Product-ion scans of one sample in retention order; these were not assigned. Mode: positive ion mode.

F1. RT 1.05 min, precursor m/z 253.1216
(120.082,100)|(234.947,37)|(236.949,27)|(198.924,18)|(218.938,17)|(168.931,16)|
(200.927,15)|(122.091,14)|(187.986,14)|(136.077,13)

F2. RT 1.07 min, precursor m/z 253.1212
(120.083,100)|(236.949,70)|(234.950,41)|(198.929,29)|(216.933,22)|(200.922,18)|
(121.086,18)|(97.994,17)|(218.936,15)|(155.924,14)

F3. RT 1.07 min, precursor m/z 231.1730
(132.903,100)|(217.941,73)|(116.935,72)|(168.125,72)|(182.943,72)|(110.976,64)|
(212.924,64)|(201.951,62)|(113.085,61)|(143.999,61)

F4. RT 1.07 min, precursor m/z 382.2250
(172.109,100)|(186.124,94)|(204.135,67)|(110.070,65)|(130.052,63)|(129.104,60)|
(356.219,46)|(312.918,45)|(139.091,40)|(372.162,40)

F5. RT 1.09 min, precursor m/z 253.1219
(120.082,100)|(234.950,58)|(216.940,56)|(218.942,46)|(200.922,44)|(236.949,38)|
(107.049,31)|(198.921,29)|(129.105,28)|(134.944,23)

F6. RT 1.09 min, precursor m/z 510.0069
(388.893,100)|(370.872,71)|(226.116,57)|(308.381,57)|(354.400,56)|(369.128,56)|
(381.683,55)|(348.706,51)|(423.870,48)|(470.665,46)

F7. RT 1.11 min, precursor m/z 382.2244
(129.104,100)|(130.089,60)|(374.242,48)|(130.052,45)|(204.135,43)|(147.114,42)|
(198.093,39)|(313.204,38)|(172.107,37)|(317.222,34)

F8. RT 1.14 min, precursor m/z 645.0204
(467.983,100)|(129.102,94)|(596.897,91)|(383.832,84)|(567.293,84)|(492.448,80)|
(521.059,80)|(186.089,78)|(525.265,77)|(439.270,73)

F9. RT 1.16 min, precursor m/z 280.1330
(120.081,100)|(198.933,64)|(263.911,60)|(175.092,55)|(136.078,46)|(182.062,45)|
(147.096,42)|(230.938,42)|(176.085,41)|(200.044,41)

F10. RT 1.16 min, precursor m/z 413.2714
(370.887,100)|(316.854,70)|(368.877,63)|(334.864,53)|(352.880,48)|(185.119,47)|
(335.870,46)|(314.854,46)|(359.261,43)|(256.884,42)

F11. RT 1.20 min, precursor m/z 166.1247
(115.057,100)|(133.090,95)|(134.938,84)|(133.982,64)|(148.115,63)|(132.086,58)|
(104.062,55)|(120.082,47)|(88.953,41)|(130.066,40)

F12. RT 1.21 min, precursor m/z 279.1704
(136.075,100)|(230.936,71)|(147.048,68)|(194.911,59)|(162.939,57)|(116.073,53)|
(175.089,52)|(216.970,44)|(170.965,43)|(218.148,42)

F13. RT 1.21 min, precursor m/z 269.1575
(136.077,100)|(129.103,71)|(120.084,36)|(197.941,27)|(231.926,26)|(246.188,26)|
(119.054,26)|(179.911,25)|(200.176,25)|(220.117,24)

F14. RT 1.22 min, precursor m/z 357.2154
(129.104,100)|(299.907,35)|(242.916,29)|(329.891,27)|(260.913,26)|(326.128,26)|
(252.876,25)|(130.083,24)|(200.948,24)|(206.942,24)

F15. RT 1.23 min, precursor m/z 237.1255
(120.081,100)|(218.939,62)|(134.943,58)|(234.949,49)|(178.923,38)|(191.945,33)|
(200.929,32)|(97.991,31)|(166.098,31)|(168.910,31)

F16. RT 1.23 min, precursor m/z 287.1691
(129.102,100)|(151.089,95)|(245.896,72)|(200.923,68)|(273.908,63)|(177.071,62)|
(147.121,60)|(134.948,59)|(112.020,57)|(139.101,57)

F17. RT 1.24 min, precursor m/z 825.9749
(825.974,100)|(203.056,39)|(644.664,27)|(644.030,27)|(474.126,25)|(577.444,25)|
(664.742,24)|(566.303,23)|(595.765,23)|(664.993,22)

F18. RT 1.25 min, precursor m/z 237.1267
(120.082,100)|(200.931,57)|(234.944,43)|(218.937,40)|(103.053,37)|(156.977,33)|
(191.943,33)|(167.921,23)|(161.961,21)|(201.948,18)

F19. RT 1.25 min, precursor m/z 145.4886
(124.977,100)|(115.969,73)|(133.982,70)|(142.986,57)|(106.005,57)|(134.982,53)|
(124.018,52)|(106.965,46)|(98.062,34)|(129.075,34)

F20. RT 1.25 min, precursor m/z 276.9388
(136.078,100)|(152.953,70)|(234.950,44)|(119.050,38)|(134.944,37)|(110.071,35)|
(153.957,35)|(116.073,34)|(230.934,27)|(240.135,24)

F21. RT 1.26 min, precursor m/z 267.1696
(129.103,100)|(234.150,61)|(180.951,52)|(136.078,50)|(173.134,45)|(113.068,41)|
(152.956,36)|(130.082,31)|(187.924,31)|(209.092,31)

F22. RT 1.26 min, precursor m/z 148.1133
(135.105,100)|(134.098,67)|(106.965,38)|(120.083,37)|(134.946,37)|(118.065,31)|
(148.113,30)|(124.020,28)|(116.935,28)|(100.957,27)

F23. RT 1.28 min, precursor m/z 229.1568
(155.923,100)|(164.925,85)|(118.089,62)|(169.900,56)|(182.932,56)|(183.955,56)|
(206.933,51)|(188.798,50)|(144.980,48)|(191.947,45)

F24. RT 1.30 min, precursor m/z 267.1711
(120.082,100)|(180.948,95)|(234.146,72)|(130.085,61)|(230.932,59)|(166.085,51)|
(129.103,50)|(198.965,46)|(173.130,46)|(103.056,42)

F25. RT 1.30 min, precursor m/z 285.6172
(262.935,100)|(238.897,83)|(129.104,75)|(141.101,70)|(197.077,63)|(174.136,62)|
(230.933,60)|(226.915,60)|(121.100,58)|(240.133,57)

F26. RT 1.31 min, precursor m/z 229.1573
(200.950,100)|(116.070,84)|(191.946,69)|(134.942,46)|(182.943,43)|(193.952,39)|
(155.925,39)|(160.932,37)|(182.970,37)|(183.986,37)

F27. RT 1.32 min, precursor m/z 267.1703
(166.087,100)|(173.130,83)|(120.081,73)|(129.104,66)|(198.961,49)|(167.091,41)|
(156.131,30)|(182.980,28)|(128.108,27)|(221.138,27)

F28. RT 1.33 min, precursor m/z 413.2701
(274.894,100)|(334.873,73)|(352.876,61)|(314.862,58)|(370.881,54)|(303.771,47)|
(368.884,47)|(323.066,44)|(334.370,44)|(369.893,39)

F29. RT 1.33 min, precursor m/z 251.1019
(234.950,100)|(216.936,51)|(198.929,49)|(200.953,48)|(212.921,41)|(134.952,31)|
(195.980,30)|(129.105,30)|(191.946,28)|(222.159,27)

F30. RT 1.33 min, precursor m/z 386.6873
(269.924,100)|(228.084,57)|(244.100,57)|(314.924,57)|(326.131,57)|(186.084,55)|
(343.215,55)|(197.088,54)|(233.094,54)|(279.929,54)

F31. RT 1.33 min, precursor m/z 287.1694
(143.118,100)|(129.103,86)|(253.050,73)|(193.113,71)|(217.133,71)|(241.092,70)|
(195.051,68)|(251.905,66)|(109.106,65)|(224.924,63)

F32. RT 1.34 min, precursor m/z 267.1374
(120.081,100)|(236.953,24)|(121.084,18)|(166.092,16)|(185.094,16)|(134.944,14)|
(114.931,14)|(197.029,14)|(200.928,14)|(212.918,14)

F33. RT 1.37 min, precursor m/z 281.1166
(120.081,100)|(136.078,31)|(129.105,24)|(130.085,23)|(146.061,22)|(172.074,22)|
(115.085,16)|(199.057,16)|(175.953,16)|(191.939,15)

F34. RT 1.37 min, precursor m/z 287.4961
(129.102,100)|(230.932,72)|(261.058,60)|(183.118,51)|(251.118,50)|(248.921,47)|
(213.923,42)|(216.887,41)|(258.151,41)|(203.911,40)

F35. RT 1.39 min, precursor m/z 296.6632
(129.105,100)|(130.088,75)|(253.123,67)|(147.113,52)|(211.110,52)|(278.903,50)|
(278.157,48)|(104.056,40)|(157.060,40)|(217.138,35)

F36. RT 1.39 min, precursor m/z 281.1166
(120.083,100)|(103.057,31)|(200.070,29)|(136.078,27)|(129.103,27)|(130.068,27)|
(166.089,25)|(260.911,25)|(185.910,24)|(121.089,22)

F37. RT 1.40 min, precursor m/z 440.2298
(143.081,100)|(380.692,57)|(351.193,52)|(375.306,50)|(339.675,48)|(344.925,46)|
(359.872,46)|(253.123,44)|(362.906,44)|(399.833,44)

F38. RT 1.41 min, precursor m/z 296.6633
(173.129,100)|(130.087,93)|(278.156,76)|(129.105,71)|(104.054,68)|(147.114,65)|
(214.919,64)|(115.052,62)|(211.106,55)|(138.094,46)

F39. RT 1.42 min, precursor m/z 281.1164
(120.085,100)|(238.933,40)|(116.073,34)|(107.050,34)|(172.076,33)|(260.916,32)|
(136.077,31)|(121.081,29)|(134.943,28)|(200.069,24)

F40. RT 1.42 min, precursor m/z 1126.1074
(205.099,100)|(188.073,41)|(922.017,21)|(189.074,15)|(206.101,12)|(944.021,11)|
(943.982,11)|(732.699,10)|(203.052,9)|(705.087,8)

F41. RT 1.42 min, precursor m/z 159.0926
(117.058,100)|(134.942,92)|(152.953,84)|(131.070,69)|(143.992,69)|(125.975,67)|
(115.973,66)|(133.979,64)|(142.982,60)|(97.962,58)

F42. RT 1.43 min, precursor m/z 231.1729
(134.944,100)|(185.932,92)|(116.936,90)|(180.026,67)|(117.070,63)|(133.979,63)|
(160.972,59)|(177.986,59)|(193.041,57)|(109.078,56)

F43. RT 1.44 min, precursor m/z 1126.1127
(205.099,100)|(188.073,79)|(206.104,30)|(203.056,29)|(922.024,23)|(923.018,16)|
(189.077,15)|(146.060,14)|(944.006,8)|(143.074,8)

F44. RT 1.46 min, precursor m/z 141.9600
(116.060,100)|(88.953,52)|(115.056,46)|(124.975,45)|(124.926,44)|(130.065,42)|
(134.972,39)|(138.943,37)|(107.049,35)|(117.055,34)

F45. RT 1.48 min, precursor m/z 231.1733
(116.073,100)|(168.926,85)|(186.946,67)|(183.956,59)|(97.993,58)|(161.956,57)|
(223.110,57)|(171.992,56)|(126.092,52)|(113.055,51)

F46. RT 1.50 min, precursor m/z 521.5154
(507.507,100)|(480.489,82)|(498.494,82)|(422.506,78)|(509.490,68)|(424.472,68)|
(457.806,68)|(437.062,63)|(363.988,62)|(460.488,62)

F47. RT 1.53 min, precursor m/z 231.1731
(116.070,100)|(200.948,55)|(140.919,49)|(168.925,44)|(151.106,34)|(113.988,33)|
(129.107,32)|(176.085,31)|(116.928,29)|(142.958,29)

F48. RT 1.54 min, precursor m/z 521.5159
(498.502,100)|(442.496,89)|(510.510,81)|(518.817,67)|(287.137,60)|(503.542,59)|
(433.470,57)|(418.841,56)|(424.468,55)|(488.714,55)

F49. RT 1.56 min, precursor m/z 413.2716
(334.867,100)|(316.852,50)|(352.868,43)|(350.973,39)|(252.051,38)|(330.398,37)|
(310.124,36)|(350.877,35)|(396.882,35)|(310.924,34)

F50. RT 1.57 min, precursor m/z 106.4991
(88.934,100)

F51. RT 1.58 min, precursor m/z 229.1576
(116.072,100)|(200.946,75)|(209.953,72)|(162.015,66)|(160.992,51)|(155.927,48)|
(114.925,45)|(97.992,44)|(186.946,42)|(127.008,42)

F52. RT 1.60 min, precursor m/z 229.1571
(116.073,100)|(134.944,53)|(194.916,47)|(106.030,47)|(200.931,43)|(200.951,43)|
(170.968,42)|(174.935,42)|(135.949,40)|(162.935,40)

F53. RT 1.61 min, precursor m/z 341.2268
(110.071,100)|(300.913,50)|(331.220,50)|(276.173,44)|(253.178,43)|(262.186,42)|
(260.933,41)|(280.170,39)|(299.902,38)|(262.948,38)

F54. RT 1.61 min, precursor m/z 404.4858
(243.143,100)|(331.885,75)|(321.001,67)|(205.094,66)|(314.174,65)|(140.069,64)|
(301.897,63)|(364.976,63)|(215.135,61)|(351.872,61)

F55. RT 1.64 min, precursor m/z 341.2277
(110.072,100)|(185.133,56)|(284.686,51)|(260.921,47)|(319.728,44)|(333.219,36)|
(274.215,36)|(280.170,35)|(212.150,32)|(311.826,27)

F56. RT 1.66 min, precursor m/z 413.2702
(370.884,100)|(394.380,54)|(298.109,53)|(352.873,50)|(274.894,47)|(369.898,46)|
(298.907,44)|(269.117,42)|(321.904,41)|(379.163,41)

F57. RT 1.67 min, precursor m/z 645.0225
(431.955,100)|(455.951,89)|(499.819,87)|(531.785,81)|(144.064,74)|(302.087,74)|
(487.997,73)|(471.149,71)|(481.032,70)|(412.887,69)

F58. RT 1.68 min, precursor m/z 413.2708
(352.878,100)|(332.861,75)|(370.887,65)|(317.889,61)|(295.904,60)|(144.007,55)|
(307.187,55)|(130.054,52)|(231.817,52)|(327.891,52)

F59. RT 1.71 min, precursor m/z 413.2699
(370.890,100)|(334.863,98)|(310.918,71)|(292.914,68)|(350.864,65)|(368.897,63)|
(275.868,60)|(309.875,60)|(276.867,56)|(302.869,52)

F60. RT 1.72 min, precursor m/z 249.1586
(212.924,100)|(191.943,94)|(120.082,91)|(140.919,75)|(200.985,54)|(170.929,53)|
(118.945,53)|(162.940,50)|(200.949,49)|(118.089,48)

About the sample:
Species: Homo sapiens
Acquired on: maXis
Run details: extract: ethyl acetate then methanol; clinical group: cystic fibrosis; material: sputum; method: Bruker maXis qTOF, positive mode, LC-MS/MS
Project: CF Sputum Samples Exacerbation Longitudinal
